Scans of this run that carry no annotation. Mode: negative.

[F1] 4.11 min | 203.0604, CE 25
strong (>30%): 161.0130
medium (5-30%): 114.9378 118.9656 156.9989 203.0605
weak (<5%): 158.9971 201.0457

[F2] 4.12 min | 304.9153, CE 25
strong (>30%): 174.9559
medium (5-30%): 146.9608
weak (<5%): 304.9156

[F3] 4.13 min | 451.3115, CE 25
strong (>30%): 451.3118
medium (5-30%): 174.9563
weak (<5%): 107.9217 114.1403 136.0820 300.7345 304.9154

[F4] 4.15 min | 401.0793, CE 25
strong (>30%): 112.9850 331.1101 357.0906
medium (5-30%): 174.9569 180.9731 248.9046 264.8746 264.9400 313.1010

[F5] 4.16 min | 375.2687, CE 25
strong (>30%): 102.9559
medium (5-30%): 112.9849 120.9817 220.1855 238.8786

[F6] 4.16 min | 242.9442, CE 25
strong (>30%): 174.9559
medium (5-30%): 146.9608

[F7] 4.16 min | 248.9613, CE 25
strong (>30%): 112.9849
medium (5-30%): 180.9121 180.9236
weak (<5%): 180.9736

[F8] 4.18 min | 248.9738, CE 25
strong (>30%): 112.9849 248.9739
medium (5-30%): 180.9121 180.9236
weak (<5%): 180.9721

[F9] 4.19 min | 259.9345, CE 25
strong (>30%): 191.9460
medium (5-30%): 110.8856 163.9516

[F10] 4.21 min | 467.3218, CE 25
strong (>30%): 262.9373 467.3212
medium (5-30%): 123.1594 174.9563 210.9498 211.0501 439.1962

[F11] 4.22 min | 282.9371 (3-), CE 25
strong (>30%): 146.9606 214.9496
medium (5-30%): 75.2530 84.9890 106.2867 107.6069 136.4351 147.1017 151.5017 152.2424 152.9776 193.1657 288.5714 506.4964 674.0414

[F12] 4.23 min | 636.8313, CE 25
strong (>30%): 115.6388 123.1826 166.7748 170.1069 290.4636 313.5243 318.2402 319.4740 471.2838

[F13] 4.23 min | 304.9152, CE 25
strong (>30%): 174.9559
medium (5-30%): 146.9608
weak (<5%): 304.9161

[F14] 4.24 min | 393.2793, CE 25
strong (>30%): 189.0092 262.9376 263.1332 325.1862 349.1436

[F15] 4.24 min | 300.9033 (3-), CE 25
strong (>30%): 164.9271
medium (5-30%): 174.9561 186.9385 213.8556 232.9165 254.9274 255.2337
weak (<5%): 142.4958 214.5349 254.6068 372.8317

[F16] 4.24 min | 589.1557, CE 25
strong (>30%): 174.9561 385.1927
medium (5-30%): 112.9850 148.8527 180.9729 242.9450 248.9603 521.1116

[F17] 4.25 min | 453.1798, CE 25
strong (>30%): 112.9849 385.1927
medium (5-30%): 146.9612 174.9556 180.9736 214.2087 248.9031 248.9619 301.9083 316.8922
weak (<5%): 114.9390 200.1877 231.0047 338.8820

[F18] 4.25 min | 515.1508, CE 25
strong (>30%): 174.9559 385.1923 515.1512
medium (5-30%): 242.9443 310.9346
weak (<5%): 146.9606 263.7193 310.8724

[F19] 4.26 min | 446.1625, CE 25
strong (>30%): 103.9196 174.9557 214.2406 242.9448 357.1767 401.1667
medium (5-30%): 100.8849 126.1656 160.0054 310.8757

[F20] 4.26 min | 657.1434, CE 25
strong (>30%): 174.9563 215.0590 385.1917
medium (5-30%): 109.9902 242.9446 255.0614 435.8666 453.1784 464.9006

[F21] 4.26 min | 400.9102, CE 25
strong (>30%): 112.9848 215.7574 313.1859 331.1109 357.0895 357.1758
medium (5-30%): 248.9079 313.0988 321.8920

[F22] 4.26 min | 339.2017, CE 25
strong (>30%): 339.2029
medium (5-30%): 112.9845 306.1483
weak (<5%): 149.1823

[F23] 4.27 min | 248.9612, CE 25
strong (>30%): 112.9849
medium (5-30%): 180.9118 180.9233
weak (<5%): 180.9725

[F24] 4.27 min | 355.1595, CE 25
strong (>30%): 355.1596
medium (5-30%): 99.9251 115.9198 116.9279 214.1608 218.9826
weak (<5%): 100.0667 100.9324 117.9860 218.9495 243.0667 311.1717 332.7603 343.1598 351.0556

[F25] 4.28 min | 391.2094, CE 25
strong (>30%): 323.2209 347.1454 391.2087
medium (5-30%): 102.9562 112.9848 131.9546 155.9691 174.9559 254.9226 255.2335

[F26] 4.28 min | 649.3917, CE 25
strong (>30%): 229.1347 255.1147 571.4142
medium (5-30%): 114.0376 137.0705 155.0820 174.0558 360.3195 534.3335

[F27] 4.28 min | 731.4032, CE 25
strong (>30%): 385.1921 595.4282
medium (5-30%): 112.9852 174.9557 301.9445 453.1797
weak (<5%): 264.2153 369.2715 395.3611 712.3869

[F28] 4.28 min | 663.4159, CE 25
strong (>30%): 385.1929 595.4274
medium (5-30%): 112.9847 214.1006
weak (<5%): 85.8925 231.1454 257.2078

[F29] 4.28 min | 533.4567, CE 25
strong (>30%): 255.2337 533.4566
weak (<5%): 120.0244 174.9554 217.9830

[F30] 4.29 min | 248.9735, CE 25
strong (>30%): 112.9849 248.9740
medium (5-30%): 180.9117 180.9227
weak (<5%): 180.9722

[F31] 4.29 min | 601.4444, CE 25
strong (>30%): 255.2341 323.2213 533.4602 601.4510
medium (5-30%): 101.0530 152.1982 174.9559 215.9959 345.2664 581.8732

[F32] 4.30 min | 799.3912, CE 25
strong (>30%): 385.1921 595.4250
medium (5-30%): 75.0426 117.9059 174.9556 215.9304

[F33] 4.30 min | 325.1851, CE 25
strong (>30%): 325.1849
medium (5-30%): 144.9431 189.0085
weak (<5%): 91.1255 126.9045 146.9612 149.0965 174.9565

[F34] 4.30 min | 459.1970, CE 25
strong (>30%): 112.9850 255.2341 323.2211
medium (5-30%): 102.9558 122.8543 174.9561 217.9846 254.9244

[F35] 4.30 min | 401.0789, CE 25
strong (>30%): 112.9850 214.1264 313.1011 313.1851 331.1113 357.0902 357.1770
medium (5-30%): 180.2284 180.9738 248.9045 255.2335 333.0009

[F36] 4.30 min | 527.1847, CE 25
strong (>30%): 112.9850 213.8324 323.2221 459.1452
medium (5-30%): 174.9558 248.9031 301.9044

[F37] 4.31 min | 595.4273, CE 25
strong (>30%): 595.4277
weak (<5%): 112.9849 180.9726 217.8361 255.1137 255.2334 306.6721 323.2203 339.1602 391.4155 459.1377

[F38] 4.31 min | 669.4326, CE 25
strong (>30%): 255.2339 323.2214
medium (5-30%): 103.9733 112.9848 440.9855 533.4575 560.4852 569.6441 626.2703

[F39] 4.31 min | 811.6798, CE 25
strong (>30%): 255.2340 533.4553 811.6854
medium (5-30%): 111.9012 145.0792 248.8484

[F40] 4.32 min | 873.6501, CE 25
strong (>30%): 595.4278 805.6689
medium (5-30%): 79.8831 112.9848 121.9810 277.1215 293.2913 323.2208 474.4960 490.8437 524.2178 817.3558

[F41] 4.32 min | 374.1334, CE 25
strong (>30%): 338.1571 374.1328
medium (5-30%): 102.9557 174.9555 217.9803 238.8739 264.1823

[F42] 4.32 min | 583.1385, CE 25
strong (>30%): 174.9557 242.9453 515.1497
medium (5-30%): 107.0586 172.8363 216.1429 304.9144 385.1916 442.1807

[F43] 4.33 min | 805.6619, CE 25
strong (>30%): 805.6631
medium (5-30%): 112.9847 132.0990 255.2327 323.2220

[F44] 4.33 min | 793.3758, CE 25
strong (>30%): 174.9569 385.1942 515.1491 725.3880
medium (5-30%): 483.5052 542.7207 784.5519

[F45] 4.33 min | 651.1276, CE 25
strong (>30%): 174.9559 242.9432 385.1931 395.1850 413.1977 515.1489
medium (5-30%): 130.1366 182.1455 246.7841 304.9127 485.0839

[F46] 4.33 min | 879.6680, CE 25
strong (>30%): 255.2324 323.2213 533.4600
medium (5-30%): 202.9738 578.5766 772.8384

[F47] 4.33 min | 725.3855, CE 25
strong (>30%): 174.9555 385.1917 725.3867
medium (5-30%): 217.9897 242.9459 396.0265 453.1811 543.7114 595.4257

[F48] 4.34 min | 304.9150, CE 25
strong (>30%): 174.9559
medium (5-30%): 146.9607
weak (<5%): 304.9156

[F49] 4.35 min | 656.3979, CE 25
strong (>30%): 136.9736 174.9548 214.8982 355.0682 355.1568 361.1994 418.8289 480.1160 567.4110 611.3997 656.3991
medium (5-30%): 170.9162

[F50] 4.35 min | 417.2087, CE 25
strong (>30%): 417.2101
medium (5-30%): 149.9636 212.9323 280.9219 358.8943

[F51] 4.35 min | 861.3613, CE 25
strong (>30%): 95.0481 112.1324 133.1369 215.0658 295.0701 515.1507 725.3962

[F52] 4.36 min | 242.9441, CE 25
strong (>30%): 174.9559
medium (5-30%): 146.9608

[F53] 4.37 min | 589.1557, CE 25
strong (>30%): 174.9558 385.1931
medium (5-30%): 112.9850 119.9857 137.8318 143.1719 160.0249 180.9739 241.8185 242.9445 248.9614 267.7922 289.9033 453.1824 530.1545

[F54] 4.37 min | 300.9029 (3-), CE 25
strong (>30%): 164.9271
medium (5-30%): 174.9559 186.9384 215.1353 232.9160 254.9273 255.2337
weak (<5%): 81.9204 91.2235 145.6628 147.0654 200.4430 200.8143 232.9331 705.6336

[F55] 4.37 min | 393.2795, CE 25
strong (>30%): 146.9830 189.0104 279.7042 300.0457 325.1864 349.1452

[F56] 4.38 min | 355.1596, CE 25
strong (>30%): 355.1593
medium (5-30%): 99.9247 115.9202 116.9279 218.9508 218.9820
weak (<5%): 120.8550 150.0072 150.9460 207.7682 282.7264 343.1581

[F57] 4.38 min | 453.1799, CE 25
strong (>30%): 112.9850 174.9562 385.1923
medium (5-30%): 146.9605 180.9736 225.7919 248.9066 248.9619 259.1276 316.8899

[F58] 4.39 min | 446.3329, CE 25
strong (>30%): 174.9558 446.3321
medium (5-30%): 103.9195 132.9235 242.9441 297.2733 310.8719 357.1758 379.2328 401.1646
weak (<5%): 201.0719

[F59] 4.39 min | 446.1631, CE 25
strong (>30%): 174.9560 242.9441 357.1751
medium (5-30%): 82.9197 109.1166 310.8745 340.8149 410.6610 417.9682

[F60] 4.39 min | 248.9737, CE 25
strong (>30%): 112.9849 248.9740
medium (5-30%): 180.9118 180.9233
weak (<5%): 180.9727

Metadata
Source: Homo sapiens
Mass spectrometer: ABI Sciex 6600 TripleTOF
Run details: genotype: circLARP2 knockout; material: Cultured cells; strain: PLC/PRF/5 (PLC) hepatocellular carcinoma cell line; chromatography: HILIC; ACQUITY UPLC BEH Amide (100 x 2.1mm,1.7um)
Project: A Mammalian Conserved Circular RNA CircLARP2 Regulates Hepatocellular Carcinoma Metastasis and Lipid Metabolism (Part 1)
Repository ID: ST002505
